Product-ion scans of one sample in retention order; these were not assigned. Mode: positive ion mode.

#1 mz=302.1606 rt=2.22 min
93.069, 17%
109.065, 24%
112.118, 19%
114.054, 14%
124.116, 20%
125.071, 15%
127.084, 18%
128.033, 19%
137.061, 46%
163.071, 17%
169.048, 16%
170.123, 17%
181.053, 21%
185.068, 17%
185.086, 28%
185.114, 15%
202.047, 16%
202.118, 19%
207.140, 14%
213.125, 14%
214.114, 15%
221.011, 14%
225.112, 18%
229.122, 16%
242.091, 17%
243.161, 33%
252.142, 19%
260.068, 15%
260.746, 16%
261.065, 22%
268.063, 22%
270.080, 14%
283.135, 17%
284.131, 16%
284.195, 16%
302.160, 100%

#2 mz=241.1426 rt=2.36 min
84.039, 8%
86.100, 9%
96.057, 9%
99.045, 11%
102.091, 10%
107.086, 10%
111.056, 14%
113.084, 11%
118.916, 9%
119.087, 9%
123.081, 16%
132.098, 10%
139.059, 9%
143.106, 11%
147.081, 11%
149.094, 9%
153.060, 10%
153.090, 9%
155.102, 11%
159.083, 9%
163.111, 9%
164.144, 8%
165.056, 12%
167.040, 8%
180.141, 8%
181.120, 10%
182.154, 9%
197.125, 9%
197.149, 9%
205.124, 17%
205.196, 11%
207.095, 9%
209.103, 12%
222.120, 11%
225.152, 10%
241.140, 100%

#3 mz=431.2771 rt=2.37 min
86.096, 13%
105.076, 13%
129.101, 11%
141.105, 11%
156.081, 10%
167.119, 16%
168.099, 11%
180.092, 14%
203.141, 100%
204.141, 41%
205.139, 11%
214.149, 11%
218.125, 11%
226.079, 11%
227.131, 12%
233.085, 12%
243.140, 11%
244.103, 13%
247.096, 11%
267.127, 12%
269.149, 12%
271.201, 10%
272.120, 12%
284.189, 11%
287.050, 11%
287.178, 11%
291.164, 10%
300.111, 12%
305.183, 10%
343.122, 13%
346.061, 10%
375.025, 12%
392.099, 13%
412.282, 11%
413.945, 12%
429.265, 13%

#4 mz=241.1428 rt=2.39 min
86.096, 7%
102.092, 6%
107.088, 8%
111.043, 6%
114.039, 6%
119.087, 8%
125.096, 6%
129.065, 10%
132.104, 20%
137.098, 9%
141.058, 8%
149.100, 7%
151.076, 6%
151.122, 7%
155.107, 9%
163.076, 7%
163.103, 8%
165.094, 6%
169.053, 8%
180.132, 7%
183.103, 8%
189.129, 7%
191.084, 8%
197.127, 9%
198.144, 9%
205.113, 7%
207.103, 6%
207.130, 9%
210.089, 7%
211.132, 7%
221.020, 6%
223.142, 7%
223.166, 7%
225.151, 7%
226.154, 8%
241.142, 100%

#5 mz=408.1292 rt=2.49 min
101.062, 20%
106.044, 22%
109.065, 17%
176.053, 16%
183.076, 21%
183.098, 16%
183.117, 20%
193.126, 15%
198.067, 15%
203.056, 17%
208.145, 17%
211.133, 15%
222.066, 15%
232.151, 19%
249.912, 15%
250.072, 31%
251.071, 16%
251.100, 15%
256.107, 17%
265.105, 15%
268.081, 29%
268.156, 15%
278.162, 100%
279.165, 24%
295.163, 18%
296.152, 17%
320.111, 17%
327.090, 23%
346.201, 15%
349.188, 16%
371.047, 15%
382.134, 18%
389.177, 31%
390.144, 18%
392.181, 17%
408.126, 27%

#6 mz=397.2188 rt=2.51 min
101.063, 20%
125.098, 20%
139.060, 18%
139.113, 19%
143.111, 22%
151.044, 23%
161.072, 21%
169.092, 18%
173.106, 20%
177.073, 18%
209.130, 22%
215.138, 25%
220.147, 22%
221.135, 24%
225.096, 43%
233.121, 21%
235.096, 20%
239.107, 20%
245.134, 22%
248.139, 33%
265.174, 24%
266.148, 63%
267.133, 24%
271.132, 24%
277.148, 24%
280.128, 24%
337.189, 64%
338.194, 48%
352.227, 18%
355.204, 19%
367.278, 18%
378.175, 19%
380.217, 24%
395.211, 22%
395.238, 24%
397.214, 100%

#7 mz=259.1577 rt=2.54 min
85.042, 83%
97.080, 55%
102.096, 53%
105.067, 81%
109.063, 74%
109.100, 62%
114.092, 55%
125.096, 60%
135.081, 62%
140.042, 70%
149.095, 62%
161.033, 55%
161.131, 70%
162.101, 62%
163.110, 96%
167.070, 57%
181.104, 92%
182.129, 62%
198.137, 64%
199.129, 92%
205.122, 70%
207.123, 60%
207.146, 55%
212.198, 70%
216.162, 57%
218.119, 60%
223.097, 62%
223.134, 100%
225.095, 60%
225.124, 87%
225.150, 66%
242.150, 57%
242.173, 60%
243.141, 83%
243.152, 62%
243.159, 64%

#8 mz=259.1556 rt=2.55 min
97.084, 66%
101.062, 58%
111.123, 66%
118.085, 66%
127.070, 62%
130.121, 49%
135.081, 58%
139.082, 60%
139.121, 72%
141.055, 49%
143.073, 49%
145.085, 51%
161.098, 49%
169.081, 53%
180.110, 53%
181.132, 81%
183.106, 57%
189.126, 51%
194.152, 55%
199.134, 98%
199.193, 57%
202.070, 49%
209.158, 55%
216.118, 60%
216.147, 47%
220.957, 57%
223.146, 100%
224.139, 51%
225.148, 51%
231.110, 57%
240.158, 62%
243.128, 66%
243.164, 51%
244.025, 49%
248.133, 53%
257.179, 49%

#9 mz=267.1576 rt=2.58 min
99.058, 9%
109.065, 11%
111.070, 11%
113.058, 11%
120.078, 9%
123.082, 9%
133.066, 13%
148.068, 13%
149.096, 14%
156.108, 9%
160.122, 12%
162.098, 16%
163.071, 11%
164.105, 14%
167.107, 13%
173.100, 10%
184.118, 12%
185.075, 13%
185.132, 8%
187.077, 13%
196.992, 10%
202.129, 11%
205.122, 9%
209.114, 10%
213.092, 12%
213.115, 8%
220.147, 12%
221.126, 14%
236.126, 13%
245.071, 11%
247.155, 11%
249.109, 15%
249.156, 13%
251.125, 10%
265.092, 19%
267.155, 100%

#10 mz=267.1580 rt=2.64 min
99.043, 7%
111.074, 7%
117.072, 6%
123.095, 7%
132.108, 8%
139.085, 6%
145.102, 8%
146.100, 6%
161.139, 7%
168.068, 6%
171.116, 6%
175.098, 16%
183.095, 6%
189.083, 7%
189.118, 7%
191.107, 6%
193.110, 6%
203.068, 7%
203.108, 6%
207.098, 8%
209.103, 6%
213.111, 20%
214.114, 7%
216.057, 8%
221.156, 6%
231.124, 27%
232.135, 6%
233.161, 6%
249.078, 7%
249.130, 11%
249.143, 6%
249.152, 9%
250.149, 10%
259.160, 6%
262.202, 7%
267.156, 100%

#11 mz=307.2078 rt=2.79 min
99.047, 28%
99.082, 26%
101.022, 25%
102.090, 33%
105.073, 24%
120.091, 27%
121.040, 39%
123.122, 29%
128.069, 24%
139.048, 83%
145.052, 29%
146.061, 33%
157.085, 28%
161.116, 39%
167.067, 28%
173.077, 26%
176.114, 26%
202.105, 100%
205.076, 29%
207.066, 33%
225.038, 31%
230.103, 25%
230.143, 31%
235.007, 28%
235.096, 39%
245.118, 27%
252.202, 26%
255.066, 26%
266.084, 35%
274.186, 25%
286.065, 27%
289.118, 35%
290.263, 24%
291.136, 46%
302.189, 36%
307.206, 64%

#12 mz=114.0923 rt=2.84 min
82.942, 8%
114.091, 100%

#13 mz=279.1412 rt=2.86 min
98.106, 26%
111.077, 24%
113.061, 23%
121.044, 20%
126.100, 29%
130.100, 33%
143.111, 39%
145.033, 21%
159.121, 24%
165.097, 23%
167.083, 21%
171.051, 21%
173.057, 38%
174.133, 28%
185.064, 25%
190.034, 25%
191.066, 26%
194.088, 41%
199.095, 21%
203.099, 21%
206.050, 21%
207.132, 24%
217.109, 22%
219.120, 23%
220.088, 24%
228.105, 21%
231.113, 25%
237.087, 28%
243.159, 100%
244.158, 42%
245.125, 24%
261.126, 44%
262.134, 25%
263.203, 23%
269.119, 25%
279.139, 82%

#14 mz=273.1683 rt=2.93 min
95.083, 8%
101.104, 11%
109.100, 7%
118.091, 13%
123.080, 8%
127.120, 9%
141.055, 7%
151.073, 6%
153.094, 8%
154.111, 8%
163.091, 9%
167.042, 9%
172.132, 8%
176.116, 9%
200.104, 7%
209.151, 7%
211.137, 8%
211.189, 6%
213.104, 12%
213.156, 10%
221.117, 6%
226.108, 12%
227.108, 9%
228.131, 6%
228.152, 7%
229.140, 11%
241.081, 9%
241.143, 8%
251.172, 9%
254.140, 11%
255.123, 12%
256.192, 13%
257.070, 11%
260.097, 12%
271.190, 9%
273.166, 100%

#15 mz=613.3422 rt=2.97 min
116.070, 12%
203.130, 11%
207.100, 11%
223.112, 12%
224.101, 13%
235.096, 11%
267.128, 16%
267.158, 25%
273.096, 12%
295.175, 11%
309.141, 55%
310.177, 11%
311.111, 12%
316.034, 11%
327.180, 10%
328.153, 12%
338.163, 10%
349.165, 11%
352.189, 11%
361.147, 12%
367.147, 13%
367.210, 21%
368.219, 11%
369.226, 47%
370.230, 34%
417.158, 13%
417.184, 16%
425.162, 11%
435.164, 26%
440.252, 11%
457.193, 12%
461.205, 12%
520.189, 15%
529.190, 11%
553.833, 12%
613.342, 100%

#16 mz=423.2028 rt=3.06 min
114.099, 28%
125.087, 27%
131.050, 26%
139.040, 27%
163.075, 26%
167.073, 100%
193.085, 29%
195.135, 28%
203.153, 27%
215.106, 38%
217.135, 31%
223.085, 27%
235.094, 32%
246.154, 33%
253.140, 37%
260.097, 28%
267.122, 32%
267.172, 35%
277.149, 28%
280.184, 33%
297.055, 27%
318.089, 42%
320.710, 31%
320.878, 30%
324.100, 28%
339.138, 31%
347.129, 30%
351.155, 26%
355.152, 35%
369.231, 27%
387.188, 57%
388.188, 37%
400.208, 28%
405.186, 37%
407.253, 37%
421.181, 35%

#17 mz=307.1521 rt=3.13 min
94.090, 4%
99.047, 6%
101.061, 6%
111.046, 4%
120.080, 5%
125.061, 5%
127.044, 6%
131.048, 4%
133.064, 5%
137.059, 5%
139.050, 6%
145.048, 5%
145.098, 5%
155.033, 4%
158.108, 4%
173.072, 6%
187.119, 5%
192.107, 4%
205.109, 6%
209.051, 5%
209.138, 4%
217.142, 5%
219.068, 5%
227.123, 5%
235.141, 5%
249.148, 5%
261.101, 4%
269.178, 4%
271.165, 5%
273.183, 6%
275.082, 4%
289.140, 10%
290.183, 5%
291.188, 7%
305.139, 5%
307.152, 100%

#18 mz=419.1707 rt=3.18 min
112.076, 22%
128.121, 23%
159.080, 19%
161.136, 20%
167.070, 29%
169.073, 21%
173.046, 26%
174.063, 22%
177.090, 20%
179.078, 24%
187.061, 27%
191.064, 27%
193.065, 24%
200.143, 20%
210.130, 21%
217.083, 43%
220.105, 20%
233.074, 32%
248.092, 20%
265.122, 25%
269.087, 23%
283.151, 21%
289.080, 21%
315.085, 30%
324.089, 31%
329.165, 20%
330.104, 36%
331.108, 22%
336.098, 24%
338.108, 20%
345.112, 20%
367.243, 22%
371.151, 29%
373.101, 21%
401.155, 100%
402.164, 50%

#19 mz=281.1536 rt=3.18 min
105.069, 56%
107.049, 100%
107.075, 55%
109.054, 41%
109.068, 34%
127.041, 41%
131.054, 53%
133.073, 45%
133.119, 51%
139.108, 40%
145.066, 74%
147.078, 58%
153.131, 36%
159.103, 34%
161.097, 38%
167.162, 42%
175.076, 47%
186.082, 62%
187.114, 38%
205.124, 44%
213.165, 42%
222.116, 38%
223.134, 55%
224.076, 36%
225.103, 38%
229.197, 45%
238.180, 40%
240.123, 40%
245.089, 34%
247.130, 49%
263.125, 45%
263.158, 82%
265.144, 53%
268.087, 34%
279.185, 37%
279.214, 38%

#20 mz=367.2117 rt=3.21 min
99.046, 18%
99.080, 11%
119.052, 12%
119.082, 14%
130.080, 11%
139.035, 11%
151.068, 17%
152.110, 11%
153.047, 12%
156.992, 12%
169.121, 12%
177.113, 14%
179.112, 16%
191.067, 12%
193.112, 13%
208.115, 12%
211.140, 14%
213.098, 11%
213.132, 24%
221.195, 11%
222.205, 13%
223.144, 13%
233.136, 14%
239.109, 14%
253.161, 17%
287.200, 12%
307.156, 13%
312.186, 14%
319.160, 12%
323.183, 12%
329.188, 12%
330.164, 12%
349.197, 16%
364.218, 11%
365.188, 25%
367.208, 100%

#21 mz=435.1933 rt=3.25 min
97.063, 8%
107.049, 24%
110.074, 7%
133.067, 16%
134.063, 7%
139.049, 29%
139.076, 7%
163.115, 7%
167.070, 12%
175.076, 8%
181.049, 13%
189.056, 7%
201.052, 11%
201.132, 7%
218.099, 7%
223.131, 10%
228.117, 7%
233.119, 9%
256.164, 7%
257.139, 7%
260.169, 8%
263.085, 7%
277.223, 8%
279.093, 7%
302.160, 12%
309.166, 8%
324.153, 10%
326.170, 7%
349.140, 7%
376.172, 7%
376.257, 8%
399.146, 8%
399.213, 10%
417.190, 7%
433.160, 9%
435.193, 100%

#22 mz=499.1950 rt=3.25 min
107.051, 17%
112.074, 16%
115.041, 16%
125.096, 17%
147.045, 19%
177.056, 18%
186.080, 14%
205.080, 18%
215.069, 16%
223.145, 21%
239.055, 17%
239.126, 17%
267.150, 14%
270.104, 20%
272.114, 15%
274.148, 18%
276.140, 17%
277.140, 22%
281.114, 16%
313.160, 14%
325.092, 14%
331.082, 16%
338.128, 18%
401.150, 18%
419.149, 15%
439.248, 15%
460.228, 19%
463.276, 24%
476.236, 17%
479.296, 16%
481.278, 15%
496.304, 15%
497.262, 29%
497.292, 15%
497.534, 16%
499.191, 100%

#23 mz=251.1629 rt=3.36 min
107.086, 5%
125.096, 4%
127.078, 4%
133.103, 3%
136.035, 2%
137.098, 4%
137.138, 6%
149.020, 4%
150.072, 3%
167.148, 6%
169.123, 2%
173.138, 3%
174.101, 3%
187.108, 5%
188.118, 6%
191.030, 3%
193.075, 4%
195.136, 4%
209.083, 5%
215.120, 4%
215.148, 3%
219.121, 2%
221.115, 5%
232.141, 4%
233.136, 5%
233.156, 5%
234.121, 5%
235.146, 4%
235.168, 3%
248.115, 3%
249.107, 1%
249.154, 3%
251.164, 100%

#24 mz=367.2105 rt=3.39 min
109.064, 6%
111.041, 5%
123.080, 4%
147.110, 4%
165.064, 4%
167.069, 6%
174.137, 4%
179.108, 5%
194.133, 5%
195.100, 4%
204.008, 5%
220.142, 6%
222.147, 6%
223.130, 5%
224.104, 5%
234.129, 6%
249.150, 8%
250.183, 5%
251.126, 30%
252.135, 5%
267.159, 7%
273.138, 4%
274.154, 5%
291.155, 8%
293.133, 9%
309.171, 15%
315.157, 4%
331.175, 7%
345.147, 4%
347.200, 5%
348.195, 5%
349.156, 8%
349.199, 8%
350.210, 6%
365.193, 21%
367.211, 100%

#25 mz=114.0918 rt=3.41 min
97.067, 9%
114.091, 100%

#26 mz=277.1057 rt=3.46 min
91.055, 12%
99.047, 13%
109.064, 11%
121.099, 10%
135.084, 12%
139.124, 11%
141.095, 12%
157.097, 8%
168.111, 11%
177.082, 12%
177.217, 21%
191.111, 8%
193.076, 12%
195.138, 9%
199.074, 8%
205.158, 9%
210.062, 11%
211.082, 14%
214.073, 9%
224.142, 10%
227.169, 13%
232.173, 10%
234.116, 11%
237.097, 12%
239.180, 13%
241.149, 9%
243.139, 8%
243.160, 11%
244.137, 15%
249.125, 10%
257.109, 12%
259.153, 14%
260.164, 10%
261.113, 8%
262.150, 8%
277.104, 100%

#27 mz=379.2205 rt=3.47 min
95.078, 7%
99.080, 6%
125.099, 5%
141.091, 7%
173.153, 6%
180.065, 6%
188.076, 9%
189.066, 6%
210.094, 7%
215.123, 6%
229.070, 8%
229.176, 6%
237.110, 6%
239.159, 6%
241.087, 6%
242.168, 6%
247.142, 6%
279.125, 10%
283.125, 6%
293.175, 6%
297.209, 7%
303.122, 6%
311.673, 7%
318.200, 6%
319.193, 7%
325.190, 6%
336.177, 6%
337.105, 6%
343.228, 7%
345.175, 6%
347.113, 6%
350.147, 6%
362.170, 7%
377.140, 6%
377.199, 11%
379.219, 100%

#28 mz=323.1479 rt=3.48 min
96.057, 28%
99.027, 23%
101.058, 28%
105.055, 21%
121.088, 21%
125.096, 28%
133.100, 21%
139.115, 27%
143.108, 22%
145.116, 21%
152.068, 28%
153.102, 21%
165.091, 21%
175.116, 31%
182.129, 25%
188.119, 29%
195.107, 21%
205.087, 21%
205.118, 24%
207.136, 31%
209.105, 28%
209.151, 25%
221.159, 22%
225.169, 23%
234.098, 31%
235.141, 24%
244.171, 21%
258.186, 21%
279.215, 30%
289.177, 24%
303.160, 24%
305.137, 26%
306.136, 21%
307.189, 29%
317.157, 36%
323.149, 100%

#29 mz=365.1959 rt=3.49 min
97.098, 9%
109.060, 11%
111.068, 11%
117.096, 10%
127.084, 13%
132.016, 11%
135.116, 12%
149.094, 12%
150.064, 13%
155.124, 13%
183.104, 13%
186.125, 11%
195.035, 10%
206.101, 11%
221.123, 10%
251.129, 14%
255.139, 12%
258.148, 11%
260.190, 10%
273.188, 10%
274.156, 13%
276.161, 10%
291.122, 10%
305.179, 11%
307.154, 19%
317.175, 11%
330.194, 11%
347.150, 12%
347.186, 14%
348.154, 12%
349.200, 20%
356.695, 10%
362.181, 14%
363.179, 31%
363.212, 17%
365.193, 100%

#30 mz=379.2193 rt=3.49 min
97.102, 10%
109.100, 10%
110.071, 9%
131.050, 8%
137.100, 10%
139.070, 8%
159.118, 8%
161.093, 8%
162.091, 12%
166.065, 9%
181.050, 8%
188.066, 8%
191.095, 10%
199.094, 8%
208.072, 8%
209.108, 10%
212.105, 13%
221.151, 9%
223.070, 8%
235.111, 10%
245.136, 9%
255.120, 9%
257.134, 9%
260.093, 9%
267.113, 8%
279.191, 9%
304.070, 9%
328.123, 9%
334.110, 11%
345.142, 9%
350.688, 10%
351.236, 9%
358.133, 8%
359.216, 9%
364.234, 8%
379.217, 100%

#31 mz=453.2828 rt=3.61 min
97.067, 11%
127.079, 11%
137.098, 11%
141.094, 10%
163.023, 12%
165.091, 12%
175.113, 12%
186.117, 12%
189.093, 14%
193.121, 11%
204.167, 11%
206.090, 14%
227.140, 10%
231.125, 13%
251.166, 11%
261.142, 12%
268.035, 13%
307.102, 12%
323.151, 11%
340.137, 11%
362.182, 14%
377.152, 12%
378.170, 13%
392.232, 10%
395.219, 12%
399.200, 11%
407.266, 11%
409.218, 11%
420.285, 11%
431.162, 12%
433.186, 11%
435.267, 27%
436.264, 19%
444.903, 16%
451.262, 69%
453.279, 100%

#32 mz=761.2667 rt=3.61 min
107.050, 8%
159.082, 9%
165.097, 6%
167.069, 17%
173.062, 7%
181.049, 100%
182.056, 12%
183.058, 6%
184.080, 6%
193.088, 8%
199.059, 17%
205.085, 7%
217.085, 13%
217.123, 7%
239.073, 7%
241.066, 6%
246.076, 6%
247.095, 10%
249.109, 8%
265.108, 11%
267.029, 6%
283.170, 48%
284.174, 10%
302.177, 7%
307.094, 10%
325.096, 10%
343.104, 25%
344.107, 9%
349.157, 9%
383.148, 11%
401.159, 16%
401.260, 10%
402.163, 10%
501.248, 6%
590.808, 7%
757.989, 6%

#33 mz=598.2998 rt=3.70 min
113.067, 16%
121.040, 18%
123.042, 18%
137.055, 16%
139.050, 20%
167.068, 42%
167.088, 16%
168.070, 18%
183.122, 17%
184.074, 100%
193.085, 16%
200.099, 26%
233.155, 17%
251.135, 19%
258.161, 17%
261.177, 19%
296.184, 16%
301.160, 20%
307.159, 18%
319.182, 18%
323.182, 17%
349.179, 17%
381.169, 16%
382.232, 17%
405.175, 16%
448.253, 17%
482.289, 16%
486.278, 17%
505.233, 17%
519.681, 20%
523.228, 16%
563.298, 16%
579.284, 16%
595.317, 17%
596.334, 21%
598.299, 90%

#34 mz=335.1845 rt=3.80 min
107.071, 7%
109.023, 9%
119.085, 8%
124.049, 7%
127.109, 8%
127.145, 8%
149.063, 11%
151.108, 7%
155.102, 9%
156.106, 8%
159.118, 8%
162.066, 9%
163.074, 7%
167.065, 10%
168.115, 7%
176.075, 9%
176.106, 7%
183.144, 7%
197.133, 9%
207.098, 8%
208.044, 7%
225.077, 7%
230.139, 10%
231.186, 11%
234.196, 8%
237.110, 13%
241.076, 9%
257.183, 8%
276.225, 7%
298.209, 10%
299.173, 9%
302.153, 9%
317.207, 8%
319.168, 7%
333.163, 7%
335.183, 100%

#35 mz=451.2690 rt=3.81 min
83.049, 12%
131.089, 17%
133.082, 14%
139.042, 15%
155.099, 14%
161.101, 14%
183.103, 13%
189.129, 14%
193.114, 15%
203.105, 13%
211.129, 13%
212.050, 12%
219.106, 18%
224.125, 12%
233.147, 12%
245.140, 13%
246.127, 13%
261.129, 14%
277.141, 22%
293.107, 12%
304.168, 13%
335.176, 23%
347.218, 15%
363.198, 13%
391.164, 13%
393.226, 15%
407.198, 12%
422.240, 13%
424.740, 16%
431.221, 16%
433.191, 13%
433.248, 16%
433.255, 18%
435.276, 16%
449.252, 44%
451.265, 100%

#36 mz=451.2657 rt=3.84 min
139.073, 11%
141.091, 9%
143.109, 11%
147.120, 10%
153.060, 9%
167.065, 10%
169.100, 10%
173.054, 10%
189.106, 15%
197.122, 10%
213.122, 10%
231.122, 16%
245.148, 10%
249.147, 9%
251.126, 12%
252.175, 9%
257.874, 10%
261.217, 13%
311.112, 9%
316.194, 9%
321.162, 12%
332.399, 12%
342.691, 13%
351.197, 9%
370.131, 9%
374.273, 10%
375.094, 10%
377.147, 11%
417.262, 12%
427.157, 10%
431.223, 19%
432.226, 10%
432.272, 10%
435.276, 10%
449.252, 35%
451.265, 100%

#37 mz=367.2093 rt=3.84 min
97.065, 25%
105.068, 23%
115.077, 24%
127.075, 25%
133.099, 29%
141.087, 24%
157.095, 27%
163.082, 30%
165.095, 30%
171.115, 24%
183.105, 30%
192.121, 29%
193.146, 26%
203.128, 22%
208.139, 26%
227.130, 26%
231.195, 32%
240.165, 26%
244.128, 24%
247.137, 22%
249.148, 33%
261.143, 22%
267.155, 26%
280.138, 31%
288.175, 37%
295.184, 22%
308.183, 23%
321.136, 24%
333.148, 28%
347.246, 27%
349.199, 70%
350.207, 29%
351.256, 27%
365.195, 38%
365.234, 45%
367.212, 100%

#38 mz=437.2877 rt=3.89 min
85.037, 8%
85.061, 9%
113.963, 8%
161.104, 10%
167.114, 15%
179.070, 8%
181.125, 12%
183.092, 11%
199.092, 9%
207.141, 10%
225.110, 9%
228.132, 8%
243.105, 10%
245.118, 10%
251.160, 11%
252.124, 9%
259.125, 9%
300.169, 10%
301.185, 8%
307.145, 9%
318.166, 9%
330.202, 10%
337.063, 9%
360.161, 9%
376.202, 10%
379.248, 12%
399.233, 9%
406.760, 10%
417.274, 9%
419.281, 9%
421.252, 9%
425.154, 8%
435.201, 21%
435.246, 42%
435.263, 20%
437.288, 100%

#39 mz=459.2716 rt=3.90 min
97.032, 18%
101.059, 21%
137.133, 22%
143.063, 17%
147.127, 17%
152.108, 21%
153.097, 26%
154.124, 56%
167.106, 24%
183.141, 21%
191.105, 24%
215.139, 26%
227.149, 18%
228.157, 27%
233.083, 34%
235.123, 22%
246.174, 18%
249.110, 24%
259.135, 18%
281.175, 18%
290.067, 17%
303.081, 18%
306.154, 18%
329.222, 19%
353.162, 17%
398.254, 26%
416.263, 100%
417.266, 33%
417.392, 18%
424.231, 17%
425.267, 28%
441.255, 32%
441.314, 18%
442.256, 52%
457.151, 18%
457.222, 18%

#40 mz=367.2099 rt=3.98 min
99.045, 16%
107.086, 15%
109.102, 14%
119.087, 14%
124.105, 20%
127.078, 14%
128.074, 13%
157.105, 16%
163.076, 24%
165.099, 15%
173.101, 18%
183.101, 15%
189.125, 17%
191.109, 17%
197.104, 14%
198.116, 14%
209.120, 20%
221.150, 19%
238.144, 18%
239.085, 13%
251.163, 15%
266.224, 16%
268.154, 15%
269.040, 17%
283.160, 21%
285.149, 13%
295.129, 16%
307.127, 17%
315.196, 18%
318.108, 22%
329.218, 15%
329.276, 19%
350.196, 17%
351.229, 22%
365.204, 18%
367.210, 100%

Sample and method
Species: Homo sapiens
MS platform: maXis
Time: Week 11
Clinical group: healthy
Material: skin swab, lower back
Method: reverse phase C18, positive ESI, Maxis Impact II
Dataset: Lululemon clothes study
